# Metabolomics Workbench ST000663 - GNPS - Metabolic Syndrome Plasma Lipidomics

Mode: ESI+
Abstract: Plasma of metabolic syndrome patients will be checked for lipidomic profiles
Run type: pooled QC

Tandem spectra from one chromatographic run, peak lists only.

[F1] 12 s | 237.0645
mass = np.array([98.9701, 116.9612, 116.9786, 158.9872, 159.0232, 176.9964, 195.0231, 219.0045, 219.0399, 237.0672])
intensity = np.array([999, 140, 68, 567, 215, 162, 115, 59, 89, 74])

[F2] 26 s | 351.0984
mass = np.array([104.9925, 128.9582, 186.9967, 244.9344, 268.9958, 291.0412, 351.0987])
intensity = np.array([169, 47, 282, 323, 102, 845, 999])

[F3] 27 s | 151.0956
mass = np.array([65.0429, 89.0612, 93.0716, 95.0501, 107.0792, 123.0871, 134.0751, 134.0952, 136.0787, 151.0991])
intensity = np.array([229, 680, 196, 119, 126, 879, 470, 141, 190, 999])

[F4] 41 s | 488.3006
mass = np.array([74.0982, 119.0834, 135.0759, 383.9385, 415.2031, 415.2222, 428.0147, 488.2949])
intensity = np.array([306, 146, 168, 32, 66, 328, 67, 999])

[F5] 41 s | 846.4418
mass = np.array([119.0856, 135.0799, 281.1375, 415.2099, 432.2366, 846.4375])
intensity = np.array([123, 33, 69, 999, 434, 164])

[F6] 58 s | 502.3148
mass = np.array([81.0734, 88.0789, 88.1131, 502.3160])
intensity = np.array([27, 167, 471, 999])

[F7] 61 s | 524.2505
mass = np.array([275.0682, 331.1310, 377.0896, 387.1927, 395.1039, 433.1511, 451.1644, 507.2206, 524.2579])
intensity = np.array([27, 207, 93, 128, 255, 88, 999, 58, 78])

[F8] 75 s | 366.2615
mass = np.array([88.0736, 88.1129, 201.0445, 279.0949, 295.2247, 313.2282, 349.2021, 349.2473, 349.3014, 366.2615])
intensity = np.array([64, 999, 43, 270, 138, 41, 64, 43, 57, 87])

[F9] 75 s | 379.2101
mass = np.array([149.0252, 172.9444, 196.9436, 214.9526, 232.9645, 256.9627, 258.9485, 258.9658, 275.0127, 276.9554])
intensity = np.array([303, 347, 174, 999, 368, 272, 175, 123, 116, 194])

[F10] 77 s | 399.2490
mass = np.array([98.9844, 135.0864, 136.0840, 155.0334, 232.9602, 256.9631, 293.0313, 299.1492, 299.1677, 338.9678])
intensity = np.array([269, 294, 158, 168, 206, 936, 231, 351, 234, 999])

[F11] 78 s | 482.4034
mass = np.array([184.0707, 223.0713, 281.0513, 283.1719, 299.0580, 429.0836, 447.1066, 447.3386, 464.3111, 465.1122])
intensity = np.array([999, 294, 440, 848, 341, 476, 278, 278, 389, 354])

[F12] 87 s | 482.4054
mass = np.array([89.0636, 133.0864, 184.0733, 225.0543, 283.0547, 283.1738, 299.0718, 373.1105, 465.1736, 465.3836])
intensity = np.array([206, 267, 691, 188, 147, 999, 146, 217, 323, 775])

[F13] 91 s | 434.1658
mass = np.array([157.1866, 184.0768, 223.0619, 254.9432, 258.0330, 281.0550, 285.9287, 399.3112, 399.3309, 434.1668])
intensity = np.array([107, 130, 127, 136, 240, 393, 144, 128, 128, 999])

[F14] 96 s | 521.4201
mass = np.array([104.1078, 184.0737, 185.0791, 338.9964, 356.9612, 485.3865, 503.3398, 504.2983, 504.3206, 521.4252])
intensity = np.array([371, 999, 177, 239, 655, 401, 583, 389, 292, 198])

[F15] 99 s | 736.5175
mass = np.array([184.0707, 305.2492, 393.2202, 518.3042, 630.2217, 674.2855, 676.2833, 676.3141, 676.3457, 736.5136])
intensity = np.array([54, 40, 38, 66, 106, 56, 149, 178, 97, 999])

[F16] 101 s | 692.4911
mass = np.array([184.0732, 459.2429, 518.3214, 534.2890, 572.2653, 589.1757, 632.2469, 632.2675, 675.4609, 692.4829])
intensity = np.array([97, 129, 656, 46, 50, 145, 185, 182, 156, 999])

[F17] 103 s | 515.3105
mass = np.array([104.1071, 184.0712, 367.1290, 385.1659, 419.1787, 431.1623, 454.8622, 478.3160, 478.3311, 515.3116])
intensity = np.array([91, 232, 65, 134, 70, 189, 73, 199, 100, 999])

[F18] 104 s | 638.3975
mass = np.array([184.0737, 448.9592, 464.9836, 478.2489, 525.0115, 526.9967, 534.2776, 534.2894, 587.0281, 638.4011])
intensity = np.array([369, 99, 133, 110, 171, 94, 140, 78, 353, 999])

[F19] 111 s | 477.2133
mass = np.array([117.0128, 147.0186, 165.0304, 183.0412, 229.0022, 379.0857, 379.1101, 417.1524, 435.1691, 477.2125])
intensity = np.array([71, 59, 168, 415, 902, 54, 152, 49, 999, 505])

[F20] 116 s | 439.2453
mass = np.array([214.9520, 256.9636, 319.1940, 337.2045, 379.2165, 439.2462])
intensity = np.array([26, 21, 999, 218, 147, 72])

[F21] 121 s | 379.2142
mass = np.array([149.0223, 214.9543, 232.9629, 256.9701, 257.0023, 258.9477, 258.9666, 319.0077, 319.1961, 337.2104])
intensity = np.array([117, 999, 240, 252, 216, 155, 126, 218, 816, 160])

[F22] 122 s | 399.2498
mass = np.array([173.0456, 180.9775, 199.0702, 208.8727, 256.9683, 299.1576, 319.2018, 338.9550, 338.9755])
intensity = np.array([71, 146, 459, 314, 783, 845, 388, 150, 999])

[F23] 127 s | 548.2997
mass = np.array([88.1128, 89.0636, 119.0839, 184.0756, 405.0066, 407.3219, 451.3628, 487.9719, 531.2689, 548.2962])
intensity = np.array([189, 213, 265, 454, 202, 253, 480, 55, 482, 999])

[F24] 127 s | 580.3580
mass = np.array([59.0616, 184.0741, 371.9017, 388.9789, 390.9758, 408.9928, 477.9030, 545.1968, 578.4940, 580.3573])
intensity = np.array([15, 645, 24, 135, 100, 115, 55, 59, 46, 999])

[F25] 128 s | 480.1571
mass = np.array([207.0320, 223.0625, 225.0414, 266.9991, 281.0503, 297.0823, 299.0611, 355.0702, 371.1011, 463.1291])
intensity = np.array([315, 787, 163, 123, 999, 428, 185, 300, 310, 255])

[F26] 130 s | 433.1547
mass = np.array([147.1178, 147.1337, 215.1445, 223.0527, 244.9967, 279.1133, 310.8788, 335.1759, 377.0816, 377.0980])
intensity = np.array([260, 260, 315, 744, 252, 999, 284, 786, 990, 625])

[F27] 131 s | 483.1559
mass = np.array([223.0623, 224.0628, 225.0594, 226.0622, 282.0529, 283.0472, 284.0477, 300.0755, 374.0982, 466.1261])
intensity = np.array([430, 583, 774, 423, 629, 625, 999, 430, 403, 715])

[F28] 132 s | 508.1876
mass = np.array([223.0572, 321.0309, 341.0072, 355.0630, 371.1140, 378.0952, 434.1566, 463.1230, 491.2189, 508.1872])
intensity = np.array([173, 136, 133, 98, 112, 179, 166, 137, 168, 999])

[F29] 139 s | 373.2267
mass = np.array([263.2450, 271.9410, 295.1971, 313.1370, 313.2039, 328.2079, 355.2014, 355.2405, 356.1109, 356.1270])
intensity = np.array([116, 440, 999, 89, 451, 107, 212, 67, 414, 67])

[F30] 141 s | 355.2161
mass = np.array([190.9088, 199.0732, 250.9684, 266.9984, 295.1927, 313.0938, 313.2053, 331.2146])
intensity = np.array([35, 26, 34, 33, 999, 21, 344, 86])

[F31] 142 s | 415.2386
mass = np.array([119.0875, 196.9165, 250.9304, 256.9611, 274.9737, 295.1909, 313.1992, 354.8989, 355.1968, 378.9207])
intensity = np.array([264, 283, 287, 355, 702, 797, 999, 228, 228, 236])

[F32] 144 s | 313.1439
mass = np.array([57.0735, 65.0408, 91.0558, 146.9610, 149.0228, 205.0860, 252.9580, 313.1412])
intensity = np.array([45, 51, 849, 20, 999, 302, 20, 313])

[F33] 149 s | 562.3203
mass = np.array([388.9830, 390.9623, 406.9938, 449.0157, 450.9971, 467.0258, 469.0089, 485.0378, 527.0652, 562.3166])
intensity = np.array([564, 139, 199, 83, 999, 278, 138, 106, 145, 84])

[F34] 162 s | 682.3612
mass = np.array([337.0170, 393.0910, 469.1057, 525.1835, 581.2433, 635.2486, 637.3000, 651.7943, 680.2037, 682.3588])
intensity = np.array([17, 19, 7, 21, 159, 5, 213, 8, 22, 999])

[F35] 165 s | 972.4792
mass = np.array([525.1816, 581.2382, 637.3017, 654.3297, 972.4783])
intensity = np.array([63, 140, 999, 228, 189])

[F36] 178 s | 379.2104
mass = np.array([149.0191, 172.9434, 214.9529, 232.9691, 256.9659, 257.9783, 275.0191, 276.9558, 318.9980, 336.9815])
intensity = np.array([69, 124, 999, 170, 489, 81, 73, 188, 90, 69])

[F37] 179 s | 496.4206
mass = np.array([89.0640, 133.0869, 177.1082, 184.0809, 195.1148, 283.1738, 375.9108, 461.3833, 479.3860, 496.4149])
intensity = np.array([379, 443, 252, 271, 150, 999, 119, 99, 325, 981])

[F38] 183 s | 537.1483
mass = np.array([207.0281, 223.0616, 225.0412, 266.9963, 267.0204, 281.0489, 285.0049, 355.0681, 371.0999, 372.9490])
intensity = np.array([100, 276, 140, 203, 73, 242, 87, 830, 999, 129])

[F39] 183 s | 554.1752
mass = np.array([207.0317, 223.0632, 266.9985, 281.0507, 285.0090, 297.0820, 355.0693, 371.1007, 537.1463, 554.1722])
intensity = np.array([122, 417, 258, 346, 92, 87, 999, 947, 86, 167])

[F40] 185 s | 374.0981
mass = np.array([73.0486, 267.9818, 268.9888, 269.9805, 357.0661, 358.0719, 374.0990])
intensity = np.array([49, 376, 565, 94, 163, 923, 999])

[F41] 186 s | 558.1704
mass = np.array([225.0619, 268.9953, 283.0472, 357.0664, 358.0687, 359.0664, 373.0991, 374.0968, 375.0970, 558.1668])
intensity = np.array([352, 240, 316, 778, 363, 738, 906, 512, 999, 436])

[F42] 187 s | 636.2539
mass = np.array([384.9516, 402.9612, 446.9647, 462.9970, 464.9790, 525.0153, 541.0452, 543.0238, 601.0914, 636.2465])
intensity = np.array([292, 110, 240, 529, 223, 999, 757, 133, 278, 83])

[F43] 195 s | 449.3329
mass = np.array([59.0636, 243.0154, 267.9958, 355.0677, 356.0697, 367.2795, 372.1009, 389.2543, 407.2617, 449.3350])
intensity = np.array([923, 154, 193, 107, 587, 280, 509, 818, 656, 999])

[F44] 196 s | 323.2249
mass = np.array([56.9692, 98.9774, 116.9904, 158.9985, 159.0303, 175.0905, 177.0419, 179.1097, 237.0973, 323.2241])
intensity = np.array([30, 103, 43, 35, 32, 22, 49, 23, 17, 999])

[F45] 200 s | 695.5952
mass = np.array([351.2072, 351.3090, 579.5254, 580.5368, 635.3315, 635.4236, 635.4556])
intensity = np.array([23, 323, 40, 999, 21, 37, 166])

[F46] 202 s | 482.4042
mass = np.array([133.0859, 207.0438, 223.0623, 225.0438, 281.0482, 283.1750, 297.0855, 465.1252, 465.3735, 482.4058])
intensity = np.array([256, 190, 447, 163, 474, 543, 601, 213, 285, 999])

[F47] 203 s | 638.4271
mass = np.array([386.9467, 448.9651, 464.9970, 465.0370, 466.9751, 527.0120, 543.0469, 603.0797, 621.0903, 638.4183])
intensity = np.array([305, 359, 298, 120, 201, 999, 547, 709, 214, 108])

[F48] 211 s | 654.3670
mass = np.array([173.1321, 341.0124, 353.1873, 393.0832, 429.0865, 525.1783, 581.2546, 601.2139, 635.2344, 637.3333])
intensity = np.array([88, 25, 41, 22, 60, 46, 189, 37, 24, 999])

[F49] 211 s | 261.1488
mass = np.array([98.9769, 99.9835, 116.9876, 141.0040, 158.9988, 159.9995, 160.0341, 177.0430, 178.0081, 201.0678])
intensity = np.array([999, 357, 211, 325, 427, 247, 263, 139, 208, 221])

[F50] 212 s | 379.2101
mass = np.array([172.9437, 214.9532, 232.9632, 256.9710, 257.0025, 258.9373, 258.9679, 274.9690, 275.0077, 275.0278])
intensity = np.array([249, 999, 264, 154, 169, 278, 216, 143, 191, 223])

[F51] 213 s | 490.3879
mass = np.array([100.1109, 309.1273, 342.0339, 370.1970, 371.2449, 383.1585, 410.3450, 490.3812])
intensity = np.array([701, 152, 53, 222, 462, 320, 194, 999])

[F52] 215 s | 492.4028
mass = np.array([60.0839, 102.1284, 251.0481, 307.1102, 363.1718, 363.2035, 419.2315, 419.2546, 475.2953, 492.3999])
intensity = np.array([22, 999, 129, 218, 418, 23, 278, 43, 527, 272])

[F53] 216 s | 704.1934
mass = np.array([223.0599, 281.0527, 341.0113, 355.0706, 371.1024, 429.0854, 447.1004, 669.1786, 687.1444, 704.1969])
intensity = np.array([167, 206, 267, 999, 497, 399, 105, 338, 114, 367])

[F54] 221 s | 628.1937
mass = np.array([223.0635, 266.9976, 281.0498, 297.0826, 341.0181, 355.0686, 371.0992, 429.0869, 445.1136, 628.1956])
intensity = np.array([229, 149, 176, 110, 152, 896, 999, 180, 145, 567])

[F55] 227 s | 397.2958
mass = np.array([149.0230, 150.0259, 155.0300, 173.0417, 256.9673, 285.1606, 323.2280, 341.2329, 380.2214, 397.2926])
intensity = np.array([267, 203, 174, 317, 234, 90, 143, 110, 207, 999])

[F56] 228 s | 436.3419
mass = np.array([71.0878, 113.1341, 149.0228, 167.0217, 167.0354, 261.1435, 271.9751, 279.1593, 391.2840, 419.3080])
intensity = np.array([52, 98, 999, 40, 199, 199, 253, 154, 417, 189])

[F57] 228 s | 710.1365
mass = np.array([135.0624, 197.0779, 525.0073, 537.0183, 598.9808, 599.0323, 615.0735, 675.1057, 693.1140, 710.1313])
intensity = np.array([265, 189, 134, 999, 143, 520, 358, 167, 139, 164])

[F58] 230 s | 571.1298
mass = np.array([344.9027, 413.2679, 415.0401, 432.9111, 446.8511, 448.9312, 466.9777, 477.0624, 508.8784, 510.7964])
intensity = np.array([782, 999, 381, 730, 593, 496, 809, 818, 844, 423])

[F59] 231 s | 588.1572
mass = np.array([135.0626, 326.9666, 344.9770, 403.0348, 415.0353, 477.0508, 493.0793, 553.1164, 571.1274, 588.1584])
intensity = np.array([377, 638, 155, 191, 610, 999, 250, 218, 135, 210])

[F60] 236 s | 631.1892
mass = np.array([355.0706, 356.0695, 357.0677, 358.0679, 371.1006, 372.1003, 373.0992, 374.0990, 448.1184, 631.1916])
intensity = np.array([286, 603, 697, 726, 254, 556, 582, 662, 295, 999])
